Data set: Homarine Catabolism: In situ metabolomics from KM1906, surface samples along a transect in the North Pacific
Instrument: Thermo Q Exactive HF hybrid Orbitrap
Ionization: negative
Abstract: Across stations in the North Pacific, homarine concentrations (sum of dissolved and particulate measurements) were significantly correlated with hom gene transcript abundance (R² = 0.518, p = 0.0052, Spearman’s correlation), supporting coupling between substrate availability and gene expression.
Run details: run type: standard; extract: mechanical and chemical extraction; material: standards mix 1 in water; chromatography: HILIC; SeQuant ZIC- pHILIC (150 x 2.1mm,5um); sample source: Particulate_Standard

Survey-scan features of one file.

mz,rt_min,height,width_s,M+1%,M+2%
96.959,0.09,6.8e6,4,-,-
116.927,0.09,4.1e6,6,-,-
85.028,0.09,2.2e6,4,-,-
88.987,0.09,9.2e5,4,-,-
72.992,0.09,8.1e5,4,-,-
61.987,0.11,1.7e7,9,-,-
85.998,0.11,1.1e7,7,-,-
80.964,0.11,1.4e6,12,-,-
146.965,0.12,5.7e5,6,-,-
235.953,0.12,4.6e5,93,-,-
106.040,0.14,4.2e6,4,-,-
82.040,0.14,5.5e5,5,-,-
92.024,0.14,4.0e5,6,-,-
88.039,0.15,6.7e5,6,-,-
132.056,0.25,4.0e5,4,-,-
83.024,0.31,1.1e6,7,-,-
96.976,0.37,4.9e5,8,-,-
76.969,0.39,1.9e6,28,-,-
137.939,0.42,8.9e5,20,-,-
96.976,0.44,4.6e5,6,-,-
106.040,0.45,3.1e6,5,-,-
61.987,0.48,3.8e6,10,-,-
95.979,0.59,7.9e5,30,-,-
96.976,0.59,5.3e5,11,-,-
106.040,0.60,1.8e6,4,-,-
141.000,0.60,4.0e5,32,-,-
61.987,0.64,3.5e6,10,-,-
106.040,0.73,2.0e6,4,-,-
214.081,0.73,5.4e5,12,14,-
109.040,0.73,3.9e5,5,-,-
137.939,0.74,9.2e5,57,-,-
61.987,0.82,3.4e6,9,-,-
96.976,0.82,5.8e5,14,-,-
106.040,0.93,3.3e6,4,6,-
83.024,0.93,8.0e5,10,-,-
107.035,0.93,6.9e5,4,-,-
109.040,0.93,5.2e5,6,-,-
145.051,0.93,4.1e5,6,-,-
91.029,0.93,3.9e5,5,-,-
96.976,0.99,5.4e5,10,-,-
214.081,0.99,4.2e5,5,-,-
96.976,1.15,5.1e5,6,-,-
95.979,1.16,7.6e5,31,-,-
61.987,1.26,3.2e6,8,-,-
96.976,1.32,5.1e5,9,-,-
83.024,1.34,3.8e5,11,-,-
61.987,1.38,3.2e6,6,-,-
298.943,1.40,3.2e6,7,5,5
545.101,1.41,4.9e5,9,20,19
95.979,1.43,7.8e5,23,-,-
149.027,1.48,5.4e6,8,6,5
413.077,1.48,7.5e5,8,17,17
96.976,1.49,4.9e5,8,-,-
106.040,1.51,2.1e6,4,-,-
107.035,1.51,4.1e5,6,-,-
116.927,1.54,8.8e5,21,-,-
171.138,1.56,6.9e5,8,13,-
157.122,1.62,3.6e6,8,11,-
61.987,1.66,3.1e6,8,-,-
96.976,1.66,5.1e5,18,-,-
143.107,1.68,4.9e6,8,9,-
83.024,1.70,5.7e5,4,-,-
281.052,1.73,2.4e7,8,10,9
149.027,1.73,5.8e6,8,6,5
455.018,1.73,1.3e6,8,21,17
563.112,1.73,7.3e5,6,26,16
95.979,1.73,6.9e5,5,-,-
303.034,1.73,3.8e5,6,-,-
129.091,1.82,1.6e6,7,8,-
116.927,1.82,8.4e5,6,-,-
87.044,1.82,4.5e5,55,-,-
137.939,1.85,9.2e5,39,-,-
210.059,1.85,5.1e5,24,-,-
112.984,1.87,2.1e7,6,2,-
61.987,1.87,3.4e6,14,-,-
80.964,1.87,8.0e5,44,-,-
68.994,1.88,5.1e6,6,-,-
171.048,1.93,2.2e6,6,9,5
205.036,1.93,1.4e6,6,-,-
127.058,1.94,4.1e5,6,-,-
135.944,1.96,2.4e6,359,-,-
214.081,1.97,4.7e5,11,-,-
137.023,1.99,6.4e7,6,8,-
93.033,1.99,2.4e7,6,7,-
96.976,2.01,5.4e5,8,-,-
115.075,2.02,6.0e6,6,7,-
106.040,2.02,1.8e6,14,-,-
83.024,2.02,7.5e5,5,-,-
107.035,2.02,4.0e5,13,-,-
61.987,2.04,3.5e6,17,-,-
116.927,2.04,8.9e5,16,-,-
171.011,2.05,8.1e5,6,-,-
95.979,2.08,8.4e5,32,-,-
147.011,2.14,6.2e6,5,5,5
99.008,2.14,5.3e6,6,5,-
135.044,2.14,7.2e5,6,10,-
96.976,2.14,5.1e5,9,-,-
91.021,2.21,7.5e5,6,-,-
237.124,2.22,1.1e6,6,9,-
101.060,2.24,1.7e6,4,-,-
202.072,2.24,5.7e5,4,-,-
149.027,2.25,5.4e7,4,6,4
121.028,2.25,9.6e5,4,-,-
150.026,2.25,4.2e5,4,-,-
101.023,2.25,3.9e5,4,-,-
106.040,2.27,2.2e6,8,4,-
116.927,2.27,9.3e5,14,-,-
107.035,2.27,5.8e5,5,-,-
91.029,2.27,3.9e5,6,-,-
166.053,2.28,1.5e6,608,-,-
154.946,2.28,7.4e5,41,-,-
172.957,2.30,1.7e6,50,-,-
134.046,2.36,7.0e5,22,-,-
144.066,2.37,8.4e6,12,7,-
318.032,2.39,4.4e5,10,-,-
61.987,2.41,3.1e6,5,-,-
116.927,2.41,9.7e5,11,-,-
96.976,2.41,5.1e5,4,-,-
83.024,2.44,7.7e5,21,-,-
75.008,2.44,5.5e5,98,-,-
109.040,2.44,4.8e5,5,-,-
119.016,2.45,2.5e6,39,6,5
61.987,2.47,3.2e6,9,-,-
96.976,2.50,5.1e5,7,-,-
114.935,2.53,5.0e5,82,-,-
61.987,2.62,3.2e6,4,-,-
116.927,2.65,1.0e6,27,-,-
95.979,2.65,8.8e5,34,-,-
277.060,2.67,4.8e5,34,-,-
125.035,2.76,5.9e6,36,6,-
61.987,2.76,3.1e6,10,-,-
241.083,2.76,1.4e6,35,13,-
214.081,2.79,4.6e5,13,-,-
304.079,2.81,7.3e5,37,-,-
61.987,2.84,3.1e6,10,-,-
137.939,2.86,9.3e5,38,-,-
96.976,2.86,5.9e5,6,-,-
137.939,3.02,8.5e5,4,-,-
116.927,3.05,8.7e5,6,-,-
214.081,3.08,4.8e5,13,-,-
61.987,3.09,3.1e6,8,-,-
283.264,3.09,2.2e6,426,-,-
95.979,3.11,7.9e5,16,-,-
96.976,3.11,5.8e5,14,-,-
256.236,3.11,4.5e5,418,10,-
116.927,3.12,8.6e5,16,-,-
95.979,3.20,8.4e5,13,-,-
96.976,3.27,4.9e5,8,-,-
106.040,3.33,2.6e6,4,-,-
83.024,3.33,8.4e5,5,-,-
109.040,3.33,5.1e5,4,-,-
61.987,3.38,3.1e6,17,-,-
96.976,3.42,5.4e5,19,-,-
61.987,3.44,3.3e6,7,-,-
106.040,3.48,3.2e6,4,-,-
83.024,3.48,1.1e6,5,-,-
109.040,3.48,5.7e5,8,-,-
107.035,3.48,5.2e5,13,-,-
82.040,3.48,4.2e5,6,-,-
116.927,3.53,8.6e5,30,-,-
137.939,3.58,9.1e5,31,-,-
61.987,3.64,3.3e6,22,-,-
95.979,3.64,8.7e5,66,-,-
96.976,3.64,5.4e5,4,-,-
106.040,3.65,2.4e6,6,5,-
83.024,3.65,8.4e5,7,-,-
107.035,3.65,4.7e5,6,-,-
109.040,3.65,4.6e5,7,-,-
96.976,3.76,5.6e5,10,-,-
284.268,3.78,4.6e5,278,-,-
255.233,3.82,2.4e6,439,-,-
137.939,3.85,8.9e5,33,-,-
87.044,3.85,8.4e5,16,-,-
116.927,3.90,7.4e5,7,-,-
106.040,3.96,2.8e6,4,-,-
107.035,3.96,6.2e5,4,-,-
109.040,3.96,3.8e5,6,-,-
132.056,3.96,3.7e5,4,-,-
106.040,4.04,3.6e6,4,6,-
83.024,4.04,9.9e5,5,-,-
107.035,4.04,6.0e5,5,-,-
96.976,4.04,5.0e5,6,-,-
80.964,4.05,7.6e5,133,-,-
214.080,4.05,4.9e5,71,12,-
130.050,4.07,4.6e6,40,-,-
61.987,4.07,3.3e6,9,-,-
116.927,4.10,8.1e5,13,-,-
96.976,4.11,4.9e5,5,-,-
106.040,4.16,3.0e6,4,-,-
107.035,4.16,5.9e5,5,-,-
109.040,4.16,5.2e5,4,-,-
74.024,4.16,4.1e5,39,-,-
126.904,4.25,6.1e6,11,-,-
96.976,4.29,4.6e5,7,-,-
61.987,4.34,5.8e6,16,-,-
96.976,4.36,5.0e5,6,-,-
106.040,4.37,2.0e6,6,-,-
83.024,4.37,9.9e5,4,-,-
107.035,4.37,4.6e5,6,-,-
83.024,4.48,7.5e5,7,-,-
